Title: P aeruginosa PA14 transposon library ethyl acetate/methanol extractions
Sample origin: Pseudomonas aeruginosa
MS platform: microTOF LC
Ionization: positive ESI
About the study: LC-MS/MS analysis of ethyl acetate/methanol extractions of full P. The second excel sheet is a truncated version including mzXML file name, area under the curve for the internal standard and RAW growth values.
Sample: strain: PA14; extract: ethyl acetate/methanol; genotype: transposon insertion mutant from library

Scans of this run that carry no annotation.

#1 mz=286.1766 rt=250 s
Ion m/z | 158.0593 | 159.0667 | 162.0537 | 172.0743 | 175.0613 | 183.0657 | 184.0755 | 186.0850 | 198.0894 | 286.1801
Relative intensity | 1135 | 6670 | 1558 | 2571 | 1704 | 1440 | 3931 | 1367 | 4407 | 10000

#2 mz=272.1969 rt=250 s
Ion m/z | 158.0581 | 159.0672 | 160.0703 | 162.0541 | 172.0740 | 184.0742 | 185.0823 | 186.0875 | 270.1836 | 272.1997
Relative intensity | 350 | 4590 | 474 | 387 | 2455 | 2266 | 958 | 768 | 3513 | 10000

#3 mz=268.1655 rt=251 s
Ion m/z | 159.0638 | 168.0774 | 172.0738 | 173.0778 | 184.0742 | 185.0798 | 186.0886 | 198.0910
Relative intensity | 1989 | 908 | 1898 | 473 | 10000 | 3750 | 1208 | 990

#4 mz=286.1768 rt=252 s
Ion m/z | 158.0588 | 159.0664 | 162.0535 | 172.0744 | 175.0607 | 184.0754 | 185.0816 | 186.0869 | 198.0899 | 286.1773
Relative intensity | 2471 | 7515 | 2360 | 3870 | 1796 | 4871 | 1510 | 2002 | 7305 | 10000

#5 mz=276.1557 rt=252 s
Ion m/z | 146.0598 | 147.0656 | 159.0665 | 174.0542 | 175.0624 | 176.0645 | 186.0900 | 188.0677 | 202.0828 | 274.1828
Relative intensity | 568 | 877 | 1139 | 457 | 10000 | 1039 | 492 | 1073 | 1851 | 2600

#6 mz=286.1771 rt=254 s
Ion m/z | 158.0601 | 159.0678 | 162.0535 | 172.0743 | 183.0687 | 184.0750 | 185.0796 | 198.0899 | 199.0948 | 286.1796
Relative intensity | 2336 | 8027 | 1720 | 2849 | 1971 | 6489 | 1912 | 7437 | 1519 | 10000

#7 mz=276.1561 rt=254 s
Ion m/z | 146.0625 | 159.0666 | 160.0695 | 175.0625 | 178.0510 | 188.0701 | 202.0817 | 273.2034 | 274.1842 | 276.1599
Relative intensity | 722 | 1862 | 1065 | 10000 | 618 | 998 | 737 | 1385 | 7944 | 3022

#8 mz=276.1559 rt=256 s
Ion m/z | 147.0654 | 159.0663 | 175.0616 | 176.0682 | 186.0868 | 188.0701 | 202.0822 | 273.2059 | 274.1833 | 276.1577
Relative intensity | 766 | 1814 | 10000 | 848 | 1103 | 1331 | 739 | 1814 | 8047 | 2561

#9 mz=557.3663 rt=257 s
Ion m/z | 198.0834 | 270.1818 | 271.1917 | 272.2012 | 273.2036 | 286.1797 | 287.1836 | 288.1928 | 362.8076 | 462.0289
Relative intensity | 584 | 5527 | 1449 | 5200 | 444 | 10000 | 2021 | 1449 | 537 | 421

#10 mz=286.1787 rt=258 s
Ion m/z | 158.0595 | 159.0675 | 162.0544 | 172.0745 | 183.0670 | 184.0751 | 185.0813 | 198.0907 | 212.1066 | 286.1808
Relative intensity | 1283 | 3645 | 986 | 1436 | 1443 | 4790 | 941 | 6226 | 922 | 10000

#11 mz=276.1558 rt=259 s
Ion m/z | 147.0664 | 159.0678 | 160.0697 | 174.0548 | 175.0634 | 176.0668 | 188.0739 | 273.2054 | 274.1838 | 276.1597
Relative intensity | 813 | 1672 | 729 | 785 | 9702 | 1252 | 1943 | 2458 | 10000 | 2252

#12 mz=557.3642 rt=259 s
Ion m/z | 197.0409 | 198.0864 | 270.1825 | 271.1914 | 272.1990 | 274.1914 | 286.1787 | 287.1825 | 288.1898 | 289.2069
Relative intensity | 499 | 956 | 6392 | 1526 | 5151 | 699 | 10000 | 2554 | 1455 | 1155

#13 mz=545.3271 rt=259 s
Ion m/z | 159.0706 | 270.1864 | 272.2024 | 273.2080 | 286.1788 | 287.1854 | 288.1942 | 289.2059 | 314.7022 | 405.8777
Relative intensity | 609 | 1421 | 3232 | 1862 | 10000 | 1235 | 4434 | 914 | 660 | 728

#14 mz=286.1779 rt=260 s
Ion m/z | 158.0592 | 159.0670 | 162.0543 | 172.0746 | 175.0609 | 184.0735 | 185.0814 | 186.0873 | 198.0899 | 286.1807
Relative intensity | 1672 | 10000 | 2969 | 2986 | 1641 | 5596 | 1420 | 2476 | 5312 | 9834

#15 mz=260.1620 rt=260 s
Ion m/z | 146.0611 | 147.0664 | 175.0618 | 176.0673 | 186.0532 | 188.0700 | 258.1492 | 260.1647
Relative intensity | 878 | 1171 | 5596 | 782 | 1088 | 820 | 765 | 10000

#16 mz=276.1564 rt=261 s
Ion m/z | 146.0550 | 147.0705 | 159.0710 | 160.0707 | 161.0678 | 175.0604 | 176.0661 | 188.0707 | 273.2032 | 274.1846
Relative intensity | 1176 | 1267 | 649 | 703 | 886 | 7314 | 618 | 2480 | 3474 | 10000

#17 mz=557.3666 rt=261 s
Ion m/z | 184.0733 | 198.0856 | 245.1051 | 270.1852 | 271.1885 | 272.2008 | 273.2043 | 286.1769 | 287.1844 | 288.1935
Relative intensity | 844 | 994 | 729 | 10000 | 1970 | 7383 | 1390 | 6787 | 1143 | 4702

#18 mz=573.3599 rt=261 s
Ion m/z | 188.0641 | 203.0178 | 239.1640 | 272.1931 | 286.1803 | 287.1775 | 288.1960 | 289.2010 | 290.1978 | 301.1911
Relative intensity | 632 | 684 | 710 | 1079 | 10000 | 2737 | 7026 | 1605 | 632 | 763

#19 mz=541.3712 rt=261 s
Ion m/z | 230.7423 | 269.2532 | 270.1842 | 271.1901 | 272.1993 | 273.2056 | 286.1805 | 442.4879 | 489.4850
Relative intensity | 429 | 580 | 10000 | 2123 | 6973 | 777 | 603 | 406 | 453

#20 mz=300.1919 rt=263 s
Ion m/z | 146.0595 | 159.0695 | 162.0538 | 172.0754 | 184.0740 | 188.0677 | 200.1035 | 212.1013 | 298.2148 | 300.1961
Relative intensity | 1932 | 1597 | 1471 | 3235 | 1555 | 1135 | 1722 | 1449 | 10000 | 2773

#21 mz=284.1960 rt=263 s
Ion m/z | 158.0579 | 159.0665 | 162.0524 | 172.0728 | 175.0622 | 184.0754 | 185.0776 | 198.0907 | 212.1061 | 284.2000
Relative intensity | 2231 | 6646 | 1985 | 4258 | 2172 | 10000 | 2308 | 7983 | 2810 | 3809

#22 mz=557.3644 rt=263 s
Ion m/z | 270.1847 | 271.1886 | 272.2000 | 273.1994 | 284.1887 | 286.1783 | 287.1893 | 288.1954 | 289.1968 | 290.2082
Relative intensity | 10000 | 2374 | 7393 | 1587 | 406 | 3936 | 1279 | 6816 | 873 | 480

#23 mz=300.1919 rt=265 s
Ion m/z | 158.0600 | 159.0693 | 162.0514 | 172.0750 | 173.0861 | 184.0745 | 202.0848 | 216.1055 | 298.2148 | 300.1940
Relative intensity | 3682 | 4534 | 2040 | 5610 | 2832 | 2805 | 3682 | 2549 | 10000 | 7280

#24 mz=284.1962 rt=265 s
Ion m/z | 159.0674 | 160.0731 | 172.0744 | 173.0792 | 175.0633 | 184.0732 | 188.0712 | 198.0913 | 200.1039 | 226.1217
Relative intensity | 10000 | 3245 | 3967 | 1725 | 1591 | 4421 | 1581 | 8110 | 1704 | 2056

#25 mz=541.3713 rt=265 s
Ion m/z | 270.1840 | 271.1868 | 272.1985 | 273.2024
Relative intensity | 10000 | 1407 | 8110 | 1107

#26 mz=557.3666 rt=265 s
Ion m/z | 270.1825 | 271.1859 | 272.2001 | 273.2019 | 284.1986 | 286.1808 | 287.1885 | 288.1948 | 289.1941
Relative intensity | 8442 | 1044 | 10000 | 1614 | 1037 | 2264 | 454 | 8965 | 746

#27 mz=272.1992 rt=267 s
Ion m/z | 159.0678 | 160.0710 | 168.0794 | 172.0752 | 173.0796 | 184.0755 | 185.0814 | 186.0882 | 270.1853 | 272.2024
Relative intensity | 3984 | 435 | 201 | 1742 | 369 | 1808 | 828 | 297 | 2507 | 10000

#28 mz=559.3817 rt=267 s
Ion m/z | 270.1864 | 271.1876 | 272.2009 | 273.2044 | 288.1957 | 289.1986
Relative intensity | 3311 | 1263 | 8774 | 1115 | 10000 | 1011

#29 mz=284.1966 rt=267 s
Ion m/z | 158.0601 | 159.0681 | 162.0520 | 172.0745 | 175.0621 | 183.0681 | 184.0763 | 185.0798 | 198.0891 | 284.1987
Relative intensity | 1538 | 10000 | 1918 | 3184 | 1957 | 1422 | 5083 | 2375 | 5239 | 2211

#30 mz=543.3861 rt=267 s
Ion m/z | 270.1833 | 271.1929 | 272.1986 | 273.2035 | 288.1924
Relative intensity | 6934 | 1310 | 10000 | 2206 | 1469
